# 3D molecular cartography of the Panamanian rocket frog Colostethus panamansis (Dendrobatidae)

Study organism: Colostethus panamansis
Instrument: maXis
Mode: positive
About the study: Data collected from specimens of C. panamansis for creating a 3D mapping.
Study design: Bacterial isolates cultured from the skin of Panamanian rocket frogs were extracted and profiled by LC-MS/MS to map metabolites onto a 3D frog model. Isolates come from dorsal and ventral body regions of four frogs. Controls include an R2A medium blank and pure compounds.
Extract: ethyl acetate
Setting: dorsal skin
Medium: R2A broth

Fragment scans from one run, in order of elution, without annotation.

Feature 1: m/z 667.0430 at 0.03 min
477.9848;0.02,
540.0090;0.11,
622.0289;1.00,
623.0298;0.12,
624.0286;0.02

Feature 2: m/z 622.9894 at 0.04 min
291.9396;0.05,
331.9530;0.11,
351.9605;0.07,
353.9545;0.05,
393.9694;0.20,
413.9779;0.14,
415.9739;0.14,
455.9886;0.18,
457.9849;0.05,
475.9933;0.21,
477.9888;0.37,
478.9883;0.05,
540.0058;1.00,
541.0070;0.11,
558.0167;0.36

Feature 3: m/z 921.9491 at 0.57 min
261.1537;0.65,
286.8753;0.45,
286.9431;0.53,
602.0165;0.50,
622.0297;0.84,
644.0035;0.51,
677.9655;1.00,
790.0036;0.58,
866.3177;0.61

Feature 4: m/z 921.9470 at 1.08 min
191.9632;0.87,
287.9992;1.00,
454.9210;0.84,
508.4210;0.79,
553.7072;0.85,
602.0930;0.87,
615.8744;0.81,
626.7614;0.86,
637.7977;0.91,
639.9626;0.85,
644.0062;0.78,
730.4630;0.92,
902.1135;0.83

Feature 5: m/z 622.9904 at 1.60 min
269.9381;0.04,
287.9452;0.05,
289.9442;0.07,
290.9286;0.05,
331.9527;0.13,
351.9594;0.09,
393.9713;0.22,
413.9760;0.14,
415.9721;0.12,
455.9865;0.20,
457.9828;0.07,
475.9934;0.22,
477.9894;0.43,
478.9884;0.05,
540.0067;1.00,
541.0098;0.12,
558.0164;0.35,
559.0201;0.04

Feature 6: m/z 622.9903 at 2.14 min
289.9420;0.06,
331.9536;0.10,
351.9592;0.09,
353.9550;0.06,
393.9710;0.22,
395.9686;0.04,
413.9772;0.15,
415.9711;0.14,
455.9881;0.22,
457.9808;0.07,
475.9936;0.22,
477.9896;0.40,
478.9921;0.05,
540.0055;1.00,
541.0069;0.12,
558.0156;0.33

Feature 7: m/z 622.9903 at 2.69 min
287.9477;0.05,
289.9419;0.06,
291.9409;0.04,
331.9545;0.11,
351.9578;0.08,
393.9718;0.21,
395.9644;0.05,
413.9779;0.13,
415.9710;0.12,
455.9862;0.18,
457.9811;0.07,
475.9934;0.21,
477.9889;0.39,
540.0062;1.00,
541.0085;0.11,
558.0157;0.34

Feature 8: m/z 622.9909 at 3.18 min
269.9346;0.05,
289.9431;0.05,
291.9365;0.04,
331.9536;0.10,
351.9593;0.09,
373.9657;0.04,
393.9703;0.21,
413.9763;0.15,
415.9725;0.12,
455.9881;0.18,
457.9826;0.06,
475.9932;0.18,
477.9896;0.35,
478.9879;0.05,
540.0052;1.00,
541.0077;0.12,
558.0173;0.30

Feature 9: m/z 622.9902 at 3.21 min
287.9486;0.05,
289.9433;0.06,
311.9479;0.04,
331.9554;0.09,
351.9586;0.08,
353.9537;0.06,
393.9714;0.18,
413.9774;0.13,
415.9722;0.15,
455.9862;0.18,
457.9837;0.07,
475.9929;0.23,
477.9888;0.37,
478.9912;0.05,
540.0062;1.00,
541.0082;0.13,
558.0161;0.31,
559.0196;0.04

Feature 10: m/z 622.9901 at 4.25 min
289.9443;0.06,
291.9361;0.05,
331.9545;0.12,
351.9603;0.08,
353.9558;0.06,
393.9706;0.24,
395.9632;0.06,
413.9771;0.13,
415.9737;0.14,
455.9879;0.21,
457.9836;0.08,
475.9932;0.24,
477.9911;0.39,
540.0053;1.00,
541.0103;0.14,
558.0162;0.38

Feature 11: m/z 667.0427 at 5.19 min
393.9723;0.02,
422.0357;0.02,
438.9723;0.02,
477.9826;0.04,
540.0035;0.10,
557.9997;0.03,
622.0271;1.00,
623.0310;0.18,
624.0316;0.04,
624.0785;0.02

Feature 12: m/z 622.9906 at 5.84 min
289.9438;0.07,
292.9229;0.05,
331.9530;0.11,
351.9590;0.08,
353.9566;0.06,
373.9639;0.06,
393.9706;0.21,
395.9641;0.05,
413.9743;0.12,
415.9735;0.15,
455.9884;0.20,
457.9826;0.07,
475.9941;0.21,
477.9897;0.36,
478.9904;0.05,
540.0059;1.00,
541.0118;0.12,
558.0180;0.32

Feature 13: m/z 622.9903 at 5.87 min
289.9430;0.07,
290.9293;0.04,
331.9540;0.09,
351.9601;0.07,
353.9550;0.04,
391.9743;0.04,
393.9695;0.19,
395.9675;0.05,
413.9776;0.14,
415.9722;0.11,
455.9876;0.19,
457.9830;0.07,
475.9942;0.20,
477.9903;0.33,
478.9873;0.04,
540.0063;1.00,
541.0082;0.10,
558.0167;0.31

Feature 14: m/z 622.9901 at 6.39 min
269.9355;0.04,
287.9472;0.05,
289.9433;0.06,
290.9272;0.05,
331.9542;0.14,
351.9600;0.11,
353.9519;0.05,
393.9714;0.22,
413.9757;0.15,
415.9717;0.11,
455.9871;0.20,
457.9838;0.06,
475.9947;0.24,
477.9878;0.44,
478.9896;0.05,
540.0062;1.00,
541.0074;0.11,
558.0188;0.31

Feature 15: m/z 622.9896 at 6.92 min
289.9426;0.06,
290.9281;0.05,
331.9547;0.10,
351.9619;0.06,
393.9715;0.24,
413.9772;0.12,
415.9738;0.14,
455.9869;0.22,
457.9848;0.07,
475.9932;0.22,
477.9896;0.43,
478.9838;0.06,
540.0056;1.00,
541.0070;0.11,
558.0165;0.31

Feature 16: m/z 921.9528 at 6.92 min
211.9312;0.81,
255.0857;0.84,
298.8983;1.00,
637.7192;0.76,
658.8490;0.64

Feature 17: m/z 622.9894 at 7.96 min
269.9365;0.05,
287.9485;0.07,
289.9433;0.09,
331.9539;0.13,
333.9504;0.06,
351.9608;0.11,
353.9539;0.05,
393.9717;0.27,
413.9767;0.15,
415.9717;0.11,
455.9875;0.18,
457.9825;0.09,
475.9951;0.24,
477.9891;0.44,
540.0062;1.00,
541.0091;0.11,
558.0171;0.34,
559.0145;0.05

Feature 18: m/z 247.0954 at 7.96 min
99.0957;0.08,
101.0685;0.06,
118.9659;0.08,
125.0779;0.06,
127.0482;0.18,
137.1052;0.07,
138.0535;0.05,
139.0962;0.07,
155.1179;0.24,
156.1205;0.08,
166.1023;0.07,
183.1141;1.00,
184.1173;0.16,
187.0637;0.07,
203.9442;0.06,
220.0843;0.07,
227.0680;0.07,
237.9315;0.07

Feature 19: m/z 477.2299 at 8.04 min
149.0944;0.07,
151.0887;0.04,
153.1148;0.06,
190.0654;0.04,
219.1050;0.10,
235.1171;0.05,
237.1135;0.04,
265.1186;0.04,
266.1900;0.04,
276.1604;0.10,
294.1728;0.26,
295.1717;0.04,
312.1844;0.05,
351.0833;0.04,
414.1856;0.05,
415.1966;0.05,
432.2035;1.00,
433.2081;0.37

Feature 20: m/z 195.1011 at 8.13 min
98.0609;1.00,
99.0685;0.25,
107.0475;0.14,
107.0678;0.11,
118.0644;0.18,
123.0909;0.12,
128.0328;0.10,
128.0529;0.27,
135.0232;0.14,
135.0450;0.40,
146.0605;0.78,
148.9652;0.12,
164.9590;0.10,
167.0538;0.11,
173.0193;0.13,
176.9796;0.12,
177.9766;0.11,
185.0084;0.13

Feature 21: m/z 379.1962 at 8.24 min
107.0502;0.08,
115.9591;0.08,
118.0879;0.14,
118.9720;0.07,
131.9738;0.10,
133.9771;0.08,
138.0925;0.09,
151.0766;0.44,
168.0080;0.08,
220.0421;0.07,
220.1373;0.07,
229.1541;1.00,
230.1540;0.11,
256.9976;0.09,
324.2206;0.06,
353.9560;0.08,
354.1352;0.06,
355.8156;0.07

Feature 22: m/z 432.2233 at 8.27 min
109.0400;0.15,
125.0712;0.14,
130.0656;0.12,
137.0719;1.00,
138.0766;0.14,
182.1285;0.46,
193.0338;0.09,
197.0347;0.08,
221.1662;0.19,
249.1631;0.14,
256.9932;0.08,
261.1308;0.17,
262.1298;0.08,
294.2201;0.18,
377.2612;0.10,
387.1948;0.27,
388.1900;0.17,
414.2581;0.09

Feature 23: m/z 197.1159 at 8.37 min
132.9740;0.05,
135.0526;0.03,
148.9319;0.04,
150.1272;0.04,
154.0715;0.09,
155.0651;0.04,
169.0766;0.07,
169.1345;0.06,
171.0126;0.03,
176.9359;0.04,
176.9828;0.06,
179.0345;0.04,
181.0696;0.03,
182.0857;1.00,
183.0846;0.19,
184.9565;0.03

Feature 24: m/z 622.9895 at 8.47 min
274.9331;0.04,
287.9472;0.05,
289.9448;0.08,
329.9567;0.05,
331.9536;0.12,
351.9593;0.09,
353.9552;0.05,
393.9703;0.24,
413.9779;0.17,
415.9725;0.11,
455.9880;0.19,
457.9846;0.07,
475.9930;0.20,
477.9885;0.41,
478.9898;0.04,
540.0054;1.00,
541.0091;0.12,
558.0159;0.31

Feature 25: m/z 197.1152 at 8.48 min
98.0623;0.07,
108.0525;0.08,
122.9515;0.09,
124.1153;0.14,
125.0718;0.08,
130.0375;0.06,
135.0484;0.06,
137.0706;0.08,
137.0919;0.07,
138.0780;0.06,
140.0720;0.08,
141.1384;0.22,
152.1154;0.08,
153.0645;0.15,
154.0751;1.00,
169.1315;0.19,
177.9876;0.06,
180.1031;0.08

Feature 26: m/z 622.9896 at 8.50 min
289.9448;0.09,
309.9518;0.05,
331.9535;0.11,
349.9667;0.05,
351.9593;0.10,
353.9547;0.07,
373.9635;0.06,
393.9709;0.25,
413.9761;0.14,
415.9712;0.17,
455.9865;0.22,
457.9841;0.06,
475.9928;0.26,
477.9895;0.37,
478.9864;0.05,
540.0055;1.00,
541.0092;0.11,
558.0156;0.35

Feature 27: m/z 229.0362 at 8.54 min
97.0748;0.03,
117.0530;0.04,
123.1179;0.03,
125.0728;0.33,
126.0717;0.06,
128.0720;0.04,
132.9250;0.03,
136.1182;0.04,
149.9873;0.03,
153.1044;0.10,
166.9486;0.10,
167.9201;0.03,
181.0979;1.00,
182.1019;0.21,
184.9575;0.03,
203.9364;0.03,
212.9466;0.05,
227.1357;0.08

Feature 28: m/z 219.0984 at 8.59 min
103.0575;0.14,
104.0609;0.04,
105.0689;0.05,
113.0371;0.07,
120.0814;1.00,
121.0838;0.08,
124.1022;0.04,
128.0589;0.06,
129.0664;0.04,
130.0675;0.04,
131.0511;0.06,
144.0813;0.04,
146.0965;0.21,
147.1004;0.04,
156.0798;0.05,
174.0964;0.04,
174.1827;0.03,
200.2003;0.06

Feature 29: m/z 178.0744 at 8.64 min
104.0503;0.12,
105.0691;0.09,
106.0655;0.11,
115.0554;0.42,
116.0528;0.15,
117.0586;0.64,
118.0652;0.09,
120.0808;0.13,
130.0638;0.16,
131.0711;0.09,
132.0450;0.96,
132.0816;1.00,
133.0504;0.18,
133.0845;0.14,
140.0503;0.15,
142.0672;0.27,
143.0679;0.10,
160.0764;0.60

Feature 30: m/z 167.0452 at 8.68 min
99.9259;0.07,
115.0530;0.07,
120.0846;0.21,
122.0941;0.06,
130.0775;0.06,
133.0142;0.40,
143.0409;0.09,
149.0424;0.07,
150.1053;0.07,
150.9124;0.08,
151.0240;1.00,
152.0222;0.07,
153.0162;0.08

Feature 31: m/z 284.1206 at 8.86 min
107.0871;0.04,
109.0680;0.05,
125.0700;0.05,
130.0668;1.00,
131.0691;0.09,
132.0814;0.06,
155.1146;0.05,
156.1100;0.04,
159.0932;0.16,
166.0850;0.04,
170.0566;0.10,
203.0507;0.05,
211.1432;0.10,
221.0821;0.05,
222.1444;0.05,
256.9684;0.04,
257.9881;0.04,
263.9060;0.06

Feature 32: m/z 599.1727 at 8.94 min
237.1547;0.06,
240.1261;0.08,
267.9854;0.08,
301.0298;0.08,
301.0738;0.36,
302.0795;0.15,
319.2196;0.08,
321.1308;1.00,
321.2368;0.10,
322.1329;0.31,
323.0540;0.12,
335.0577;0.08,
339.1715;0.08,
357.0071;0.06,
373.3190;0.06,
389.0307;0.19,
411.0057;0.06,
534.7634;0.09

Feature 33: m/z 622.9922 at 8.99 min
289.9435;0.09,
290.9262;0.06,
291.9413;0.06,
311.9524;0.05,
331.9531;0.14,
351.9593;0.13,
353.9532;0.06,
393.9689;0.25,
413.9764;0.16,
415.9724;0.18,
455.9883;0.25,
457.9853;0.08,
475.9933;0.25,
477.9895;0.47,
478.9888;0.07,
540.0067;1.00,
541.0090;0.14,
558.0161;0.39

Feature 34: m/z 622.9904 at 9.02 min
287.9493;0.05,
289.9433;0.09,
291.9388;0.05,
331.9544;0.11,
351.9577;0.10,
353.9543;0.05,
373.9620;0.05,
393.9708;0.23,
413.9766;0.14,
415.9717;0.13,
455.9872;0.21,
457.9801;0.06,
475.9933;0.24,
477.9889;0.36,
478.9817;0.05,
540.0055;1.00,
541.0064;0.11,
558.0153;0.34

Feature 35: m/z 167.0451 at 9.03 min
114.9805;0.03,
115.0036;0.19,
122.9955;0.05,
129.1259;0.04,
133.0153;0.35,
133.0874;0.06,
134.0152;0.05,
139.1545;0.04,
140.1271;0.04,
149.0452;0.07,
151.0242;1.00,
152.0258;0.33,
153.0229;0.18,
156.9960;0.05

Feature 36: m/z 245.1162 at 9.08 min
120.0818;0.06,
120.1005;0.05,
145.0767;0.11,
157.0679;0.07,
169.1345;0.08,
170.0714;0.18,
171.0706;0.05,
172.0879;1.00,
173.0884;0.12,
197.1299;0.17,
198.0683;0.45,
199.0702;0.16,
200.0819;0.16,
216.0759;0.62,
216.1145;0.06,
217.0797;0.09,
218.0899;0.07,
243.0863;0.53

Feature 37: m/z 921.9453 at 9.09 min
221.0645;0.30,
239.0855;0.38,
253.0337;0.26,
298.1328;0.29,
306.1154;0.29,
340.1484;0.29,
364.9644;0.27,
404.1983;0.27,
485.9042;0.27,
499.9275;0.27,
503.6729;0.30,
544.4224;0.36,
576.5187;1.00,
632.7520;0.26,
644.0167;0.51,
748.6676;0.28,
802.2070;0.30,
867.8939;0.25

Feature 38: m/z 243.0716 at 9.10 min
103.0558;0.10,
130.0687;0.08,
145.0776;0.18,
146.0757;0.04,
157.0669;0.07,
170.0706;0.17,
171.0720;0.06,
172.0865;1.00,
173.0887;0.17,
190.0960;0.11,
197.0859;0.04,
198.0662;0.52,
199.0703;0.07,
200.0797;0.16,
216.0768;0.69,
217.0778;0.19,
218.0851;0.05,
225.0798;0.04

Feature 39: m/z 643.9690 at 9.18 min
109.0655;0.67,
111.0803;0.65,
152.0878;0.57,
165.9728;0.66,
197.0043;0.67,
202.1257;0.61,
231.0896;0.51,
303.9470;0.66,
319.0613;0.52,
337.2482;0.64,
340.0714;0.60,
348.0699;0.54,
381.1562;0.73,
400.9290;0.52,
412.1992;0.58,
426.0852;0.60,
498.3644;1.00,
590.0031;0.51

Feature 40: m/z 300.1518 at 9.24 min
130.0657;1.00,
131.0742;0.14,
141.0113;0.07,
160.0275;0.08,
167.9796;0.07,
175.0611;0.08,
190.0794;0.07,
207.9963;0.07,
210.9212;0.11,
225.2213;0.06,
247.1021;0.07,
262.1224;0.13,
268.9824;0.10,
280.1318;0.13,
282.2412;0.06,
282.3167;0.08,
282.9492;0.07,
290.9311;0.08

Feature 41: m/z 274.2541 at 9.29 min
106.0875;0.24,
144.0405;0.08,
146.0615;0.08,
161.1000;0.10,
175.1130;0.06,
177.0449;0.06,
177.1290;0.08,
192.0606;0.07,
198.1444;0.07,
210.1096;0.06,
212.2364;0.10,
231.2548;0.12,
232.9014;0.07,
238.2542;0.07,
249.0299;0.07,
251.9803;0.07,
256.2642;1.00,
257.2642;0.10

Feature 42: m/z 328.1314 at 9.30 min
121.0674;0.06,
132.0475;0.46,
132.0800;0.36,
133.0825;0.09,
134.9660;0.10,
142.0649;0.16,
151.0588;0.07,
151.0781;0.30,
157.0892;0.07,
160.0757;1.00,
161.0776;0.21,
178.0868;0.31,
226.0733;0.08,
237.0172;0.08,
282.1028;0.18,
283.1096;0.13,
292.1317;0.11,
292.8791;0.08

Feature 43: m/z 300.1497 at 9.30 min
112.0805;0.07,
114.0916;0.06,
121.1064;0.08,
130.0659;1.00,
131.0665;0.12,
151.0530;0.05,
152.1046;0.07,
159.0878;0.07,
168.1132;0.05,
170.0589;0.17,
171.1207;0.07,
200.1362;0.06,
219.1698;0.07,
241.0704;0.06,
243.8853;0.06,
259.0306;0.07,
267.0009;0.06,
285.0032;0.06

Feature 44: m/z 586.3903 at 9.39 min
97.1071;0.07,
175.0380;0.06,
181.0263;0.05,
190.1385;0.05,
193.0412;0.05,
235.1200;1.00,
236.1191;0.15,
281.0684;0.06,
309.9760;0.06,
361.9954;0.06,
387.1421;0.06,
413.9771;0.08,
447.0501;0.05,
476.4055;0.05,
523.3977;0.05,
558.0131;0.24,
568.4255;0.08,
569.4062;0.08

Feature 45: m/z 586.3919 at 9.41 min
121.0455;0.08,
135.0014;0.08,
226.9779;0.08,
235.1195;1.00,
236.1212;0.17,
237.1333;0.12,
244.0562;0.08,
248.9791;0.08,
335.2942;0.13,
346.2126;0.11,
392.0278;0.10,
426.8770;0.09,
474.9105;0.08,
475.9889;0.08,
558.0185;0.13,
569.4072;0.08,
569.4844;0.09,
570.4178;0.09

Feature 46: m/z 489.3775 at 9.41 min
95.0902;0.06,
151.1972;0.07,
184.0134;0.08,
212.9609;0.08,
259.1305;0.06,
278.0776;0.06,
285.0081;0.05,
332.2227;0.07,
333.1411;0.06,
353.0938;0.06,
357.0339;0.06,
370.0950;0.07,
384.9787;0.06,
432.2630;0.06,
444.3527;1.00,
444.4691;0.07,
445.3528;0.22,
446.3515;0.11

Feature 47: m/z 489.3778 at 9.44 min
98.9877;0.05,
118.9617;0.06,
133.0888;0.05,
151.0780;0.06,
173.1157;0.05,
275.0869;0.06,
278.0602;0.07,
285.1877;0.06,
289.0197;0.06,
302.1018;0.05,
327.0573;0.06,
364.0975;0.05,
408.1180;0.05,
426.3364;0.08,
444.3494;1.00,
445.3526;0.24,
446.3610;0.06,
485.8991;0.06

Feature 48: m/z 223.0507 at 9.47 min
147.0123;0.58,
148.9706;0.34,
151.1258;0.26,
167.8735;0.27,
178.0075;0.24,
178.9592;0.23,
190.9745;0.23,
192.0124;0.38,
198.0798;0.29,
207.0144;0.25,
207.0365;0.67,
208.0373;0.29,
209.0134;1.00,
212.0108;0.26

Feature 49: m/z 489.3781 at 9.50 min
115.0750;0.06,
160.9917;0.06,
176.1195;0.06,
187.1048;0.05,
222.0488;0.06,
232.9705;0.07,
265.0753;0.06,
288.6844;0.07,
305.1054;0.06,
321.2444;0.06,
322.8437;0.06,
327.1422;0.06,
332.0644;0.10,
375.8932;0.06,
380.9821;0.08,
444.3052;0.09,
444.3489;1.00,
445.3519;0.33

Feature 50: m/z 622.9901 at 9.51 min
289.9413;0.06,
331.9528;0.10,
333.9475;0.05,
349.9648;0.05,
351.9610;0.09,
393.9692;0.19,
413.9805;0.11,
415.9724;0.16,
455.9854;0.19,
475.9946;0.26,
477.9900;0.30,
540.0056;1.00,
541.0056;0.16,
558.0168;0.30,
559.0178;0.05

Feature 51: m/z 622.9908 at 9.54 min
269.9374;0.08,
289.9409;0.06,
291.9378;0.05,
311.9452;0.06,
331.9531;0.12,
351.9602;0.07,
353.9575;0.05,
393.9719;0.24,
413.9773;0.14,
415.9720;0.13,
455.9862;0.20,
457.9828;0.05,
475.9937;0.21,
477.9888;0.37,
478.9901;0.05,
540.0060;1.00,
541.0134;0.10,
558.0172;0.37

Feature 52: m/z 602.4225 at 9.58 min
126.0413;0.20,
172.8487;0.26,
193.0917;0.19,
234.1230;0.28,
251.1505;1.00,
313.0668;0.31,
319.0094;0.20,
329.1351;0.23,
336.2951;0.19,
370.4472;0.19,
431.0157;0.18,
483.7689;0.18,
488.8280;0.20,
530.4320;0.19,
540.8548;0.17,
558.0143;0.24,
567.2592;0.22,
585.4460;0.51

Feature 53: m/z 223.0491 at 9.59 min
109.0894;0.41,
159.2007;0.25,
163.1349;0.31,
164.1186;0.29,
175.9823;0.29,
178.8634;0.74,
180.9808;0.48,
190.9996;0.65,
207.0281;0.47,
209.0153;1.00,
210.0150;0.38,
211.0565;0.27

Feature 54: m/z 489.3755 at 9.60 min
95.0247;0.07,
118.0712;0.10,
135.0753;0.05,
135.1279;0.06,
137.0995;0.08,
171.0569;0.05,
204.9462;0.05,
221.8849;0.05,
303.1243;0.05,
313.8356;0.05,
319.1252;0.05,
340.8041;0.06,
426.3397;0.05,
427.3477;0.05,
443.3492;0.05,
444.3498;1.00,
445.3473;0.16,
446.3440;0.13

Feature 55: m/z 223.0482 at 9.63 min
107.0856;0.30,
123.0834;0.44,
130.9805;0.32,
149.0927;0.32,
164.0936;0.37,
165.1217;0.37,
205.0357;0.36,
207.0348;1.00,
207.0979;0.37,
208.0303;0.57,
209.0133;0.35

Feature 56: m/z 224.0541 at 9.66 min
95.0860;0.33,
96.9379;0.24,
105.0716;0.44,
108.0783;0.25,
141.0225;0.30,
171.0132;0.28,
174.9572;0.24,
181.0777;0.49,
190.9982;0.91,
206.9911;0.23,
207.0338;1.00,
209.0128;0.72,
209.0404;0.30,
210.0291;0.23,
221.0232;0.33

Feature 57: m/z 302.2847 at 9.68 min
110.1062;0.26,
137.1058;0.32,
150.0595;0.31,
164.0674;0.32,
169.1218;0.26,
179.1096;0.22,
215.1011;0.24,
220.8738;0.25,
222.8928;0.24,
240.2600;0.25,
284.2946;1.00,
285.2947;0.59,
287.0796;0.23,
300.3451;0.28

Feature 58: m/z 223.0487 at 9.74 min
119.0865;0.13,
151.0255;0.34,
166.9422;0.11,
169.0324;0.32,
170.0727;0.12,
171.0181;0.11,
181.0767;0.12,
183.0941;0.10,
184.9579;0.11,
190.9927;0.23,
205.1020;0.16,
208.0267;0.12,
209.0127;1.00,
211.0057;0.14

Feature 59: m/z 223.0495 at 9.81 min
97.0117;0.40,
108.0167;0.23,
126.9663;0.17,
136.0452;0.22,
151.0251;0.33,
156.8874;0.18,
179.1451;0.18,
180.9430;0.21,
186.9443;0.22,
190.9998;1.00,
192.9918;0.22,
202.9684;0.25,
205.0771;0.19,
207.0315;1.00,
209.0116;0.96,
210.0094;0.60,
211.0082;0.41,
211.9918;0.24

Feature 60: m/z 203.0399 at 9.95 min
97.0185;0.05,
102.0487;0.04,
110.0310;0.05,
125.0074;0.17,
142.0776;0.04,
152.8463;0.04,
155.9738;0.05,
157.0845;0.05,
167.1394;0.05,
169.1093;0.06,
171.0308;0.05,
172.0307;0.06,
177.9196;0.04,
184.0407;0.11,
185.0428;0.76,
186.0496;1.00,
187.0511;0.25

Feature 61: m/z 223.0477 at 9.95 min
134.0855;0.31,
151.9374;0.31,
162.1300;0.38,
163.0299;0.53,
164.9801;0.29,
165.0198;0.42,
166.9539;0.30,
172.9511;0.37,
188.0142;0.36,
190.9995;0.54,
192.0034;0.46,
192.9944;0.47,
207.0318;1.00,
208.0269;0.36,
209.0137;0.91,
210.0120;0.53,
211.0081;0.35,
216.9596;0.33

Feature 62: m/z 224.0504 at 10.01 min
108.9600;0.21,
116.9982;0.16,
122.0749;0.18,
149.0905;0.15,
161.1328;0.19,
167.0547;0.26,
169.0393;0.16,
191.0022;0.66,
191.9700;0.18,
192.0094;0.23,
196.9774;0.18,
207.0361;0.30,
208.0311;0.16,
209.0125;1.00,
210.0125;0.19,
219.9731;0.19

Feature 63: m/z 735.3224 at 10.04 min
113.0675;0.08,
135.0788;0.26,
136.0901;0.09,
166.0965;0.08,
171.1017;0.08,
173.0999;0.27,
200.1782;0.08,
209.0822;0.14,
209.1180;1.00,
210.1198;0.14,
211.8744;0.07,
236.0902;0.07,
267.1333;0.07,
327.1107;0.07,
399.2223;0.09,
567.2974;0.20,
568.2999;0.09,
675.0875;0.08

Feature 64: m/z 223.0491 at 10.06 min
98.0857;0.43,
119.0511;0.23,
133.0091;0.24,
135.9664;0.17,
148.0464;0.17,
151.0256;0.22,
162.0875;0.16,
172.0199;0.18,
189.1176;0.18,
189.9861;0.18,
191.0058;0.74,
193.0898;0.16,
207.0337;0.54,
208.0301;0.24,
209.0124;1.00,
209.9805;0.15,
211.0086;0.24,
218.0069;0.16

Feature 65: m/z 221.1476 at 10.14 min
105.0708;0.22,
109.0649;0.25,
112.0375;0.23,
115.0100;0.21,
117.0723;0.35,
134.0931;0.20,
139.0792;0.26,
144.0766;1.00,
145.0836;0.27,
152.0269;0.23,
154.1261;0.25,
161.0468;0.22,
161.0629;0.31,
163.1085;0.26,
191.0055;0.41,
205.1209;0.23,
207.0320;0.59,
209.0162;0.89

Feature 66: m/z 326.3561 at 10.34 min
95.0570;0.23,
97.1002;0.14,
109.1035;0.13,
111.9838;0.13,
113.9975;0.13,
135.1170;0.11,
151.0387;0.12,
156.0916;0.11,
164.0772;0.10,
175.1098;0.11,
179.1158;0.14,
186.2219;1.00,
187.2198;0.11,
222.1505;0.12,
247.1673;0.11,
310.3151;0.31,
311.3091;0.17,
324.2265;0.12

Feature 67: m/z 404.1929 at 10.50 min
105.0712;0.08,
168.9582;0.07,
171.0127;0.39,
175.0157;0.53,
183.0216;0.07,
192.1314;0.08,
193.0257;0.09,
195.1229;0.06,
225.0436;0.13,
228.0173;0.08,
231.0826;0.12,
275.0577;0.09,
310.0595;0.08,
310.3161;0.08,
331.1274;1.00,
332.1438;0.09,
387.1937;0.15,
388.1942;0.07

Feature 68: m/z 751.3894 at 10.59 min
335.2251;0.04,
337.1542;0.02,
337.2338;0.03,
339.2136;0.04,
437.0862;0.02,
437.1927;1.00,
438.1968;0.31,
439.1960;0.04,
749.2651;0.11

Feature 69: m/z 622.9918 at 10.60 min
269.9409;0.06,
274.9271;0.05,
289.9420;0.07,
331.9506;0.15,
351.9601;0.09,
373.9641;0.06,
393.9716;0.22,
411.9800;0.07,
413.9748;0.15,
415.9718;0.15,
437.1915;0.06,
455.9875;0.22,
457.9796;0.05,
475.9952;0.19,
477.9886;0.38,
540.0062;1.00,
541.0089;0.09,
558.0143;0.33

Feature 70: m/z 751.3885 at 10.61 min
124.0194;0.02,
135.0783;0.03,
137.0619;0.03,
211.0981;0.03,
225.1065;0.02,
239.1177;0.02,
259.1297;0.03,
287.1509;0.04,
337.2346;0.02,
362.0581;0.03,
437.1928;1.00,
438.1926;0.25,
439.2041;0.05,
476.2128;0.02,
518.1802;0.02,
659.2604;0.02,
660.2463;0.03,
749.2624;0.19

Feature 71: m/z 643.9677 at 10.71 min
132.9841;0.07,
137.0574;0.06,
141.1030;0.06,
151.0867;0.06,
151.9908;0.07,
158.9776;0.06,
237.2151;0.06,
291.0417;0.07,
292.9856;0.07,
303.1154;0.08,
303.8737;0.07,
338.9148;0.07,
381.2232;0.06,
403.2142;0.08,
437.1909;1.00,
438.1938;0.11,
641.3620;0.07,
642.4387;0.08

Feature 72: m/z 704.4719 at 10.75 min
95.0863;0.08,
171.0630;0.08,
206.9990;0.08,
216.0603;0.10,
233.2368;0.09,
240.2522;0.14,
303.1209;0.11,
351.2198;0.11,
361.1888;0.08,
367.2071;0.08,
405.2607;0.11,
435.1686;0.09,
437.2040;0.09,
438.2002;0.11,
563.5016;1.00,
564.5095;0.24,
565.5004;0.09,
566.5225;0.11

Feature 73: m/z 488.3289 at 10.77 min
100.1115;0.03,
105.0750;0.04,
110.0351;0.04,
136.0599;0.08,
137.0466;1.00,
138.0492;0.13,
159.9699;0.03,
175.1571;0.04,
276.1845;0.03,
317.1114;0.03,
335.2928;0.05,
442.3348;0.03,
444.1941;0.03,
444.3531;0.07,
445.3514;0.04,
471.3311;0.41,
472.3369;0.11,
473.3274;0.03

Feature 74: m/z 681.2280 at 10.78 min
119.1131;0.30,
121.0611;0.37,
165.0861;0.30,
249.1868;0.42,
256.1183;0.29,
287.0367;0.30,
364.9609;0.45,
372.1737;0.32,
387.1485;0.32,
419.1966;0.31,
437.1937;1.00,
513.1201;0.29,
572.1210;0.31,
591.2844;0.77,
606.9479;0.38,
608.2143;0.41,
637.2771;0.37,
679.5077;0.32
